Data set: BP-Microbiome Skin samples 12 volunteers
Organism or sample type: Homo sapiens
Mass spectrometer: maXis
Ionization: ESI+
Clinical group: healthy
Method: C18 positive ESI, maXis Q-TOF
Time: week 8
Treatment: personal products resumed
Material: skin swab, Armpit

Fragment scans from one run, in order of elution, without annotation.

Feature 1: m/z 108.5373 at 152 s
mz  RelativeIntensity [%]
77.9976  20
78.9238  7
90.9513  40
96.0076  100

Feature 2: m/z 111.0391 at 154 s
mz  RelativeIntensity [%]
99.0207  100
105.0136  53

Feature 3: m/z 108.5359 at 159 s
mz  RelativeIntensity [%]
90.3891  9
91.0252  44
96.0076  31
98.5129  100

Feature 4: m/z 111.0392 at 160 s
mz  RelativeIntensity [%]
87.0052  94
88.0196  83
96.0072  55
97.0262  96
99.0119  100
105.0136  90
105.9957  80
106.0469  30
106.1370  76

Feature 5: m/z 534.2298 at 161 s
mz  RelativeIntensity [%]
127.0373  22
137.0601  23
147.0803  18
165.0706  20
167.0650  19
179.0687  37
203.0721  22
246.0502  26
251.1307  27
271.0926  100
273.1174  19
283.0963  49
285.1059  22
297.7358  23
303.1246  21
308.1324  17
315.1195  33
316.1151  19
328.9849  19
339.1507  25
345.1405  16
361.8535  20
451.1708  23
463.1712  24
477.1421  18
483.1648  18
513.9879  21
531.3342  16

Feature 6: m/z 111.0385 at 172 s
mz  RelativeIntensity [%]
87.0035  98
95.8576  40
98.9673  21
99.0088  100
106.9618  45

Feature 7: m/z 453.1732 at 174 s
mz  RelativeIntensity [%]
139.0445  19
155.0695  20
179.0734  21
181.0496  47
182.0920  29
183.0590  30
185.0736  20
189.1278  32
190.2092  29
194.0391  26
194.0640  19
196.1187  22
225.0916  19
227.0825  25
233.0796  24
266.9308  23
267.1516  19
282.9952  22
287.1234  26
318.1365  21
325.0451  26
352.1819  25
378.1264  22
393.2024  29
405.2849  26
415.0922  27
415.1975  26
451.1998  100

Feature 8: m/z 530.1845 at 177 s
mz  RelativeIntensity [%]
109.0319  41
163.0744  12
181.0490  100
182.0518  36
204.9889  43
230.9721  24
250.1867  29
267.1452  17
302.1047  34
303.0972  36
343.1000  41
354.0498  31
357.3866  22
383.0789  32
384.0327  43
391.9894  26
412.1209  23
417.1483  25
421.1570  35
439.1067  20
443.0562  43
472.0438  27
475.1022  27
477.3102  37
503.1129  29
507.6040  23
509.0876  28
519.5239  28

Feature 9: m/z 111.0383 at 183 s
mz  RelativeIntensity [%]
87.0043  71
87.0488  19
88.0215  75
90.0077  92
92.9834  58
94.9412  62
96.0134  30
96.0290  25
97.0287  100
99.0049  62

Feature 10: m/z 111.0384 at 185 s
mz  RelativeIntensity [%]
74.9279  67
87.0024  82
88.0215  45
96.0096  82
99.0089  100

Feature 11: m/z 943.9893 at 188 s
mz  RelativeIntensity [%]
209.9510  18
310.0760  19
323.1522  21
337.0822  21
339.0486  26
397.4753  21
407.1121  16
483.1740  18
500.0945  16
521.1746  27
525.9506  22
529.2153  18
537.1425  18
548.1635  19
549.1506  17
593.1974  17
597.4025  25
600.2142  24
630.8888  22
635.5960  27
636.1725  27
669.0416  16
703.0917  19
855.2142  24
862.8525  21
901.9935  20
907.2148  20
943.9904  100

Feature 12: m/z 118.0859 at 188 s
mz  RelativeIntensity [%]
80.9446  18
118.0857  100

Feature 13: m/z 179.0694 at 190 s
mz  RelativeIntensity [%]
83.8697  5
89.0672  56
119.0798  46
147.0447  47
163.0084  46
179.0729  100

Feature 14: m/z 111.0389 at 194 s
mz  RelativeIntensity [%]
77.9976  57
87.0030  100
95.9920  75
96.0115  94
96.1167  21
100.0342  89

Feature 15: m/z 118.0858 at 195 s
mz  RelativeIntensity [%]
118.0862  100

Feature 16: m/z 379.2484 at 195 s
mz  RelativeIntensity [%]
115.0770  56
130.0847  59
133.0879  58
133.9009  34
142.0944  56
151.0755  42
175.0949  56
177.1123  56
197.0943  46
207.0976  31
221.1395  66
232.0732  56
240.7780  39
243.1466  49
295.0153  65
341.2482  44
343.2009  38
358.2402  34
362.2293  50
362.7193  49
363.2140  49
370.7325  56
370.8445  37
371.1163  47
371.9669  45
372.2009  50
373.1987  49
377.1762  100

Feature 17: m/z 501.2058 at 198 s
mz  RelativeIntensity [%]
83.0216  58
157.0711  77
162.0934  61
167.0688  34
183.1073  40
224.9752  76
255.0871  70
259.1000  52
271.1008  76
287.0930  46
295.1039  58
348.0976  46
373.7670  8
386.9676  100
407.0596  39
412.1408  41
442.2529  71
448.2301  43
462.9872  34
465.2999  32
476.2032  45
481.3052  66
493.9030  38
497.3417  16
498.4817  79
499.1739  52
499.2453  55
501.2105  43

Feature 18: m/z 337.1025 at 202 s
mz  RelativeIntensity [%]
111.0819  59
172.1038  54
173.1564  29
191.1041  31
195.1706  29
208.1001  53
210.1180  17
217.0877  50
239.1306  41
251.1530  38
291.6855  16
293.1541  29
309.1420  38
316.1082  49
317.2013  19
321.1612  42
327.0913  48
331.0255  40
337.1039  100

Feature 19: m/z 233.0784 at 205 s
mz  RelativeIntensity [%]
86.0962  7
96.9370  6
99.1098  10
137.0919  8
139.0844  1
173.1460  6
188.9720  9
197.1194  3
217.1068  17
218.1345  6
221.8081  1
233.0799  100

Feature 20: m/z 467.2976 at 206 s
mz  RelativeIntensity [%]
89.0605  29
109.0609  28
111.0714  24
133.0866  100
134.0896  23
138.9391  22
155.0968  27
177.1368  22
199.1234  27
207.0661  30
243.1547  51
252.1684  30
281.1657  32
285.0624  27
295.6884  27
316.3945  21
327.2135  27
413.1021  23
436.8519  26
450.2805  45
450.7718  24
458.7959  70
459.2885  37
459.5336  27
461.2521  25
461.7539  31
465.4031  29
467.2971  29

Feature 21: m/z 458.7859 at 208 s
mz  RelativeIntensity [%]
81.0698  48
133.0924  100
140.0732  66
164.1016  53
199.1312  56
203.0694  49
207.0975  75
212.9659  77
227.0344  64
232.0701  53
233.0796  46
243.1124  63
249.0905  76
255.0309  89
265.0374  66
279.1028  66
295.1314  54
312.1270  54
317.7006  54
332.2200  49
351.1122  60
380.9962  54
399.1295  74
408.0590  45
429.7800  67
440.1945  68
450.7717  57
457.1333  51

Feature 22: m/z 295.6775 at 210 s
mz  RelativeIntensity [%]
99.0762  72
122.1010  71
135.1206  85
145.0599  78
149.0227  72
162.0199  77
164.0176  78
179.1054  68
181.0527  88
183.1128  84
207.1605  99
221.1129  84
232.0732  85
237.9056  57
244.1590  77
260.1573  71
263.1412  55
275.2605  49
280.2432  93
282.0898  26
286.2216  70
287.1943  90
294.1522  100

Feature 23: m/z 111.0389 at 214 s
mz  RelativeIntensity [%]
79.0174  87
88.0230  87
91.0253  28
96.0076  90
97.0310  95
99.0120  100
100.0104  77

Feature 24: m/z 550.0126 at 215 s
mz  RelativeIntensity [%]
89.0597  49
132.0693  57
151.0413  39
160.9818  55
177.1077  37
206.8831  45
207.0719  60
211.0383  40
232.8734  39
233.1495  40
236.0939  44
272.0740  32
273.1637  41
318.7114  48
339.1254  34
339.2792  41
352.1113  51
366.0368  36
391.1713  43
415.1613  34
432.9303  31
470.9691  40
504.2373  29
525.9825  43
526.9897  100
539.7255  36
547.2516  39
548.1681  53

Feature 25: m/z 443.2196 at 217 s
mz  RelativeIntensity [%]
116.0144  21
123.0871  15
130.0491  46
131.0456  19
133.0879  15
147.0274  20
171.0805  15
179.0437  17
189.0347  17
215.0482  14
219.1369  14
225.0142  14
226.0889  14
240.9878  13
270.9734  14
298.0655  18
328.6860  17
329.1151  100
330.1124  32
361.2226  17
389.2314  15
392.1666  15
403.1668  13
425.3217  14
427.9112  17
440.2740  14
441.1670  17
443.2242  71

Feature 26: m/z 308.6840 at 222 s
mz  RelativeIntensity [%]
99.0822  34
107.0495  60
116.0108  24
131.0501  28
159.0857  21
170.1198  23
176.1223  34
177.0945  25
189.1388  27
191.0766  28
209.1337  30
214.9199  23
220.0442  24
220.1670  100
230.1120  27
257.1756  21
263.9675  24
271.1010  22
273.2590  23
275.1452  22
279.1030  29
291.1664  23
292.1781  25
300.1847  36
300.2178  28
300.6795  25
302.1877  26
307.1615  93

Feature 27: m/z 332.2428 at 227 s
mz  RelativeIntensity [%]
107.0462  35
125.0645  20
125.0934  44
125.8928  17
133.0673  45
146.0552  49
149.0576  100
211.0671  37
215.1560  36
216.8008  4
223.1305  39
227.1603  29
239.0691  37
252.1653  20
255.0842  37
273.1670  17
275.1814  35
281.9930  10
287.0798  30
290.8951  36
297.1429  23
311.1199  36
313.0444  28

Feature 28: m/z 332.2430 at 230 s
mz  RelativeIntensity [%]
85.0261  29
85.0976  22
105.0320  27
105.0707  20
107.0504  35
139.0493  34
149.0588  100
150.0651  28
151.0584  22
167.0658  28
175.1082  27
188.0878  27
197.1140  21
207.1062  26
217.2049  22
233.1405  22
240.2386  22
241.0774  28
248.1159  26
255.1541  34
257.8922  20
257.9369  30
273.0718  21
279.1945  25
287.1304  21
291.2241  28
295.9142  25
332.2413  53

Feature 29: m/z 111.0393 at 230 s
mz  RelativeIntensity [%]
74.9761  100
87.0006  69
87.0600  22
88.0235  42
92.9816  13
97.0291  79
99.0113  91
109.0195  83

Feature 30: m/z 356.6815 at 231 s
mz  RelativeIntensity [%]
104.1068  76
135.1137  50
145.0623  39
149.1514  42
162.0531  36
170.1510  41
174.0995  40
179.0476  63
179.0789  40
184.0733  100
196.1467  41
213.0908  42
213.1111  35
221.0687  35
251.1531  33
259.1675  53
260.1638  44
263.1607  50
267.9583  33
268.1580  80
277.1768  50
295.0906  39
321.1134  38
327.1346  35
341.0795  46
348.1610  52
354.2408  45
356.6778  50

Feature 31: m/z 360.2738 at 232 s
mz  RelativeIntensity [%]
85.0298  35
101.0621  44
104.1050  42
105.0363  35
107.0463  32
115.0515  34
121.1037  36
123.1158  29
125.0943  40
162.0201  36
163.0742  86
163.1506  39
171.1351  42
179.0629  31
181.0581  28
185.0787  32
258.1572  32
276.8790  33
283.2296  32
297.1533  32
304.1642  35
325.1995  44
327.2029  29
331.2426  28
334.1324  40
353.2612  32
354.0986  30
360.2784  100

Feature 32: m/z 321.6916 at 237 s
mz  RelativeIntensity [%]
83.0937  89
115.0770  57
169.2006  84
175.0344  72
175.1081  23
191.1013  71
232.9249  12
239.9644  100
241.0403  73
249.1345  56
303.2218  16
305.2537  95
320.0542  67
321.6953  84

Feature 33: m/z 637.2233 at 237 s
mz  RelativeIntensity [%]
115.9059  22
175.0739  23
181.0474  22
192.0754  25
297.1190  35
316.2001  21
323.1950  20
334.1686  26
335.1869  31
335.2160  21
357.1387  20
365.1511  22
366.1394  20
369.0208  24
378.7685  23
407.9547  31
441.1512  25
455.2525  24
459.2397  20
459.2823  23
480.1941  25
505.1624  22
516.7908  22
589.7647  29
631.1932  20
635.2100  22
635.3970  24
637.2233  100

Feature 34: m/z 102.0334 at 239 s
mz  RelativeIntensity [%]
79.0174  67
85.0316  41
88.0220  100
97.0293  37
98.0244  37

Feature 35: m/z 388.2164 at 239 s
mz  RelativeIntensity [%]
91.0518  19
99.0802  16
105.0666  19
107.0826  25
109.0651  23
131.0911  16
133.0979  16
134.1058  20
147.0612  22
151.1087  34
151.1268  17
153.0562  25
167.0638  18
187.0831  22
218.2726  20
223.0593  20
229.1601  17
231.1838  18
232.1066  18
249.1898  32
267.1993  30
268.1991  21
275.8909  15
300.1352  18
311.1866  18
353.2425  16
370.2052  16
388.2134  100

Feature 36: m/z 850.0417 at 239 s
mz  RelativeIntensity [%]
177.0549  44
207.0605  62
278.1839  50
285.0256  68
285.0726  59
299.9252  46
304.9204  47
317.9347  43
320.0922  41
351.1201  46
359.9355  43
366.0863  46
400.2505  40
429.9575  55
463.0476  52
467.1418  48
471.1892  54
575.1088  40
596.3778  41
605.2166  43
632.2327  52
638.2048  50
652.2574  54
711.7151  76
744.6984  45
770.9649  41
807.9983  85
850.0374  100

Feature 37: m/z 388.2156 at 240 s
mz  RelativeIntensity [%]
99.0807  29
100.0880  17
111.0799  16
117.0689  13
131.0593  13
135.1184  15
147.0419  16
149.0180  13
151.1155  35
161.0652  14
185.1252  15
217.1464  17
222.0570  19
222.8813  21
249.1892  18
250.1819  31
255.0652  13
266.7979  14
267.1944  55
277.0843  13
293.1678  12
351.2205  16
352.2495  13
369.1318  13
370.0413  14
372.2011  20
386.2294  17
388.2155  100

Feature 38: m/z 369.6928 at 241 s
mz  RelativeIntensity [%]
79.0564  35
97.0643  39
104.1024  50
108.0895  54
113.1320  36
121.1037  48
125.1201  34
151.0731  34
164.1119  39
184.0726  100
186.0703  44
188.1287  39
191.1069  40
258.1158  37
274.9837  37
275.1552  37
281.1359  37
281.3126  44
285.1768  32
293.0930  67
309.1072  43
313.2028  40
318.1652  38
323.9318  43
335.1580  50
335.2235  44
337.1954  49
353.1903  37

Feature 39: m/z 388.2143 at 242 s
mz  RelativeIntensity [%]
127.0420  34
129.0530  32
133.0949  46
149.0957  49
151.1123  38
152.1134  35
157.0863  38
168.0958  32
203.1263  42
233.0040  36
233.0708  45
249.1887  100
252.1624  38
262.0108  34
267.2170  36
283.1005  30
305.0908  30
334.2053  31
339.1220  32
351.2094  30
353.1942  39
353.2390  59
355.2148  39
359.2466  34
369.1357  38
371.1474  43
371.1933  31
388.2183  66

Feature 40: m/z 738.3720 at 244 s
mz  RelativeIntensity [%]
104.1072  32
140.8248  30
182.9838  31
184.0716  89
231.1083  30
258.1071  21
303.1181  33
313.2063  25
322.1810  27
327.1202  21
359.1779  24
405.1652  25
419.7551  24
421.0880  21
452.7791  23
462.7825  31
483.2703  23
508.1195  29
517.1120  22
561.1740  29
571.2064  30
583.3666  32
626.7316  22
635.0951  21
671.1464  23
722.3756  24
722.7353  23
738.3753  100

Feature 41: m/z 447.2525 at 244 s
mz  RelativeIntensity [%]
91.0537  49
99.0833  49
119.0855  100
137.0943  44
151.1073  55
152.0447  56
162.0328  59
163.0745  55
164.0380  43
179.0523  62
197.1140  38
199.1454  45
207.0948  52
209.1137  47
251.1981  45
252.2064  52
256.9067  59
270.2148  45
287.1574  42
317.1696  48
350.0628  40
369.6895  52
393.2795  42
394.1296  56
394.2639  38
395.2552  57
413.2438  61
445.2433  53

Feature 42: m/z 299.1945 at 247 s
mz  RelativeIntensity [%]
80.9481  54
99.9885  6
107.0812  59
123.0430  53
130.0507  100
135.1229  69
153.1250  47
159.0731  43
159.1132  49
166.1272  44
187.0748  16
212.8673  35
221.2282  42
221.8199  37
231.0869  22
247.2117  54
279.1560  37
280.1533  35
281.1524  40
281.2124  32

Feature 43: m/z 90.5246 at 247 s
mz  RelativeIntensity [%]
79.0174  48
88.0204  100

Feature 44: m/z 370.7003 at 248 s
mz  RelativeIntensity [%]
97.1015  48
98.1070  39
104.1064  62
105.1134  60
111.1154  48
130.0552  36
131.0797  33
144.0131  39
149.0664  41
157.0986  34
162.0226  94
179.1027  45
182.1537  35
184.0762  100
226.0739  35
235.0687  43
258.1092  45
263.1315  46
281.1691  40
282.1833  45
303.2356  39
318.1862  33
318.6864  48
319.1906  38
337.2061  38
366.9995  43
368.2230  47
368.8489  38

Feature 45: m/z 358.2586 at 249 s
mz  RelativeIntensity [%]
83.0833  17
95.0847  30
105.0330  11
130.0825  2
137.0780  11
137.1339  17
145.0504  19
145.1078  13
155.1425  11
161.1332  19
163.0742  43
171.0415  13
181.0689  11
202.9052  10
205.1228  12
227.0615  10
227.1753  12
240.1739  12
255.1890  11
259.1771  9
281.1659  10
300.1868  10
309.2120  8
316.0871  21
325.2246  6
340.0376  5
355.1243  9
358.2591  100

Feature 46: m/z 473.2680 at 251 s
mz  RelativeIntensity [%]
107.0854  22
111.0757  21
116.8818  22
125.0645  22
125.0912  22
140.0709  26
142.9393  23
151.1098  21
164.1017  30
167.1101  30
198.1467  24
207.1349  22
211.0701  25
261.0990  21
263.0801  21
273.1769  28
275.1923  33
295.0463  25
301.1658  28
341.1508  39
359.1640  59
361.1543  24
372.2318  22
375.2024  24
437.2677  21
458.2479  22
471.2693  23
473.2673  100

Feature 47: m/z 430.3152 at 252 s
mz  RelativeIntensity [%]
85.0298  20
141.0939  22
142.9536  30
144.1039  31
145.0480  21
148.0852  31
149.0884  19
169.0870  28
173.0833  20
185.1306  24
189.0952  23
189.1143  25
192.1802  20
193.1073  22
199.0810  21
207.0606  25
217.1582  19
249.1473  23
265.1640  19
295.1488  24
312.2397  32
361.0114  25
361.7256  21
388.2480  27
395.2760  28
414.1618  20
414.2225  21
430.3136  100

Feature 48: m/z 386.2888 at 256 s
mz  RelativeIntensity [%]
85.0242  17
94.0755  9
104.0462  10
110.0639  10
119.0777  10
123.1268  10
125.0956  9
163.1201  11
168.1137  11
169.1256  9
190.1709  9
207.1706  8
224.1651  12
229.1420  10
247.0898  9
253.1891  8
255.2161  9
267.9419  11
269.1929  9
281.0825  9
332.2418  8
333.0830  10
339.1583  9
350.2003  10
359.2607  9
367.2624  8
384.2783  20
386.2904  100

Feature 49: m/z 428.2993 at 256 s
mz  RelativeIntensity [%]
99.0821  55
111.0777  39
123.0805  54
155.1042  46
159.0406  64
183.1497  42
191.0052  58
207.1090  57
208.1804  58
209.1883  40
226.1816  46
227.1285  45
227.1543  41
236.1336  47
267.1258  36
272.3199  57
289.1381  56
290.8747  69
295.1895  44
302.1704  51
349.1928  50
357.2514  60
377.2264  50
378.0377  37
405.2531  71
413.2216  46
426.2474  63
428.2980  100

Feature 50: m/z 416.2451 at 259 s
mz  RelativeIntensity [%]
97.0664  35
99.0774  34
109.1047  34
111.0443  42
121.1038  31
122.0265  33
135.1207  31
141.1246  34
143.0892  40
161.1370  38
162.1367  34
177.0127  31
177.1608  36
179.1455  40
200.0077  38
226.1579  34
241.2079  43
259.2061  77
275.0103  32
277.2171  54
278.2213  32
279.1032  34
295.2251  52
364.2443  34
380.2056  35
381.2215  35
387.2147  44
416.2476  100

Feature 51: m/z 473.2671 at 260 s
mz  RelativeIntensity [%]
82.9421  38
104.0706  41
105.0667  54
123.0409  44
127.0778  46
133.0995  35
136.0883  33
144.0132  38
162.0177  34
164.9197  32
179.0486  100
179.1427  35
180.0459  33
192.1554  33
197.1420  35
199.8952  39
259.2029  47
277.2098  47
296.2251  33
298.2407  31
308.1609  42
326.1754  35
366.9961  47
382.2432  38
439.2238  32
455.2614  35
457.2571  35
473.2654  59
